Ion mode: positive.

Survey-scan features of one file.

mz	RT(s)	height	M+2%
754.249	332	4.7e1	-
177.055	332	1.2e1	-
736.213	332	7.6e0	-
100.014	333	8.1e0	-
557.166	334	2.7e1	-
145.930	335	1.3e1	-
130.007	336	7.1e0	-
115.965	337	1.7e1	-
720.225	337	1.3e1	-
303.893	337	8.1e0	-
719.224	339	3.8e1	-
114.968	339	1.4e1	-
563.289	339	9.1e0	-
111.983	339	2.9e1	-
171.990	339	1.5e1	-
154.997	340	2.7e1	-
769.180	340	9.1e0	-
112.958	341	1.9e1	-
567.171	342	4.4e1	-
186.958	342	4.1e1	-
659.156	342	1.9e1	-
184.976	342	1.0e1	-
159.969	342	1.5e1	-
493.126	342	1.5e1	-
143.961	342	9.1e0	-
115.969	343	2.0e1	-
139.988	344	1.3e1	-
100.509	345	1.6e1	-
186.961	345	3.9e1	-
156.966	346	9.1e0	-
117.938	347	1.2e1	-
102.092	347	2.5e1	-
149.959	348	9.1e0	-
186.956	349	4.0e1	-
558.162	350	2.6e1	-
110.020	350	2.1e1	-
145.931	350	1.6e1	-
154.995	351	2.9e1	-
210.022	351	1.4e1	-
147.968	351	6.1e0	-
139.985	352	1.5e1	-
241.889	353	1.5e1	-
111.518	354	8.1e0	-
110.016	354	1.9e1	-
142.969	354	9.1e0	-
182.982	355	1.8e1	-
117.934	357	9.1e0	-
115.963	357	1.8e1	-
158.001	357	1.6e1	-
169.977	358	2.2e1	-
1461.611	359	4.9e1	-
154.995	359	3.1e1	-
1704.731	359	1.3e1	-
114.966	359	9.1e0	-
241.890	360	1.1e1	-
303.879	360	9.1e0	-
112.519	361	7.1e0	-
111.986	361	2.8e1	-
139.993	361	1.2e1	-
182.980	362	2.5e1	-
145.928	362	1.3e1	-
186.956	363	4.5e1	-
236.941	363	7.1e0	-
100.508	363	1.8e1	-
117.934	363	1.1e1	-
659.207	364	4.1e1	-
186.959	364	4.2e1	-
102.088	366	1.5e1	-
111.983	367	2.1e1	-
691.218	367	8.1e0	-
117.959	368	6.1e0	-
111.518	369	1.0e1	-
145.961	370	8.5e0	-
155.000	370	3.2e1	-
186.959	371	5.1e1	-
110.018	371	2.8e1	-
171.994	371	1.3e1	-
100.511	372	1.7e1	-
157.999	372	1.7e1	-
142.966	373	1.2e1	-
303.885	375	7.1e0	-
115.964	375	1.9e1	-
102.093	376	2.2e1	-
112.016	376	3.6e1	-
113.015	377	8.0e0	-
149.948	377	7.7e0	-
689.211	377	3.4e1	-
171.994	378	1.6e1	-
117.933	379	7.1e0	-
186.955	379	3.5e1	-
112.959	379	1.5e1	-
139.019	379	1.1e1	-
197.153	380	1.1e1	-
169.982	380	1.8e1	-
111.518	381	1.1e1	-
101.509	382	8.1e0	-
126.968	383	7.1e0	-
125.973	383	6.1e0	-
873.169	384	4.6e1	-
100.509	384	1.9e1	-
418.077	384	1.9e1	-
779.234	384	2.2e1	-
417.085	385	1.6e1	-
102.011	385	9.1e0	-
182.979	385	2.8e1	-
600.342	385	7.1e0	-
158.006	386	1.5e1	-
113.017	386	7.9e0	-
114.970	387	1.4e1	-
177.122	387	8.1e0	-
111.983	388	2.4e1	-
241.889	388	1.6e1	-
145.936	388	1.4e1	-
102.014	389	7.1e0	-
130.013	390	9.2e0	-
154.998	390	3.2e1	-
131.970	391	7.1e0	-
115.966	394	2.0e1	-
143.956	394	1.4e1	-
102.012	394	8.1e0	-
182.982	395	2.3e1	-
145.930	395	1.3e1	-
112.518	395	9.1e0	-
110.019	397	3.6e1	-
139.989	397	1.6e1	-
139.021	397	7.8e0	-
111.985	400	2.7e1	-
111.524	400	9.1e0	-
186.959	400	5.0e1	-
142.963	400	1.9e1	-
102.091	401	2.5e1	-
159.970	401	1.6e1	-
182.982	402	2.4e1	-
169.978	403	1.3e1	-
110.018	403	2.1e1	-
130.006	403	7.1e0	-
184.985	404	1.3e1	-
241.882	404	1.3e1	-
158.000	404	1.3e1	-
201.010	405	1.8e1	-
557.166	406	8.1e0	-
182.987	406	2.0e1	-
185.985	406	9.1e0	-
169.975	407	1.7e1	-
143.962	407	1.3e1	-
112.516	407	7.1e0	-
158.002	408	1.3e1	-
114.968	409	1.2e1	-
142.966	409	9.1e0	-
156.972	409	1.1e1	-
185.978	411	1.0e1	-
111.523	412	1.2e1	-
154.995	412	3.6e1	-
143.954	413	1.0e1	-
149.953	413	9.2e0	-
145.927	414	1.1e1	-
125.965	415	7.1e0	-
110.018	415	3.1e1	-
112.516	415	7.1e0	-
145.932	417	1.4e1	-
102.015	417	8.0e0	-
100.508	417	2.0e1	-
111.520	417	1.2e1	-
303.884	417	1.0e1	-
258.886	418	9.1e0	-
102.092	419	2.9e1	-
169.977	419	1.9e1	-
129.953	419	7.1e0	-
111.986	419	3.1e1	-
599.318	420	2.8e1	-
100.511	420	1.9e1	-
143.963	420	1.3e1	-
112.964	420	1.3e1	-
154.998	421	3.7e1	-
201.004	421	2.1e1	-
114.969	421	1.2e1	-
100.009	421	8.1e0	-
112.014	422	3.6e1	-
497.144	422	3.3e1	-
139.986	422	2.1e1	-
241.877	423	1.8e1	-
130.003	423	7.1e0	-
113.017	423	7.1e0	-
159.968	424	1.4e1	-
430.014	424	9.1e0	-
111.987	425	1.5e1	-
112.958	425	1.4e1	-
303.883	425	1.1e1	-
176.970	426	9.6e0	-
184.987	427	1.3e1	-
236.941	428	9.1e0	-
384.154	428	1.3e1	-
201.004	429	1.6e1	-
603.434	429	9.1e0	-
177.125	429	4.3e1	-
267.070	429	3.1e1	-
149.132	430	5.3e1	-
307.090	430	5.1e1	-
715.369	430	3.4e1	-
239.186	430	1.3e1	-
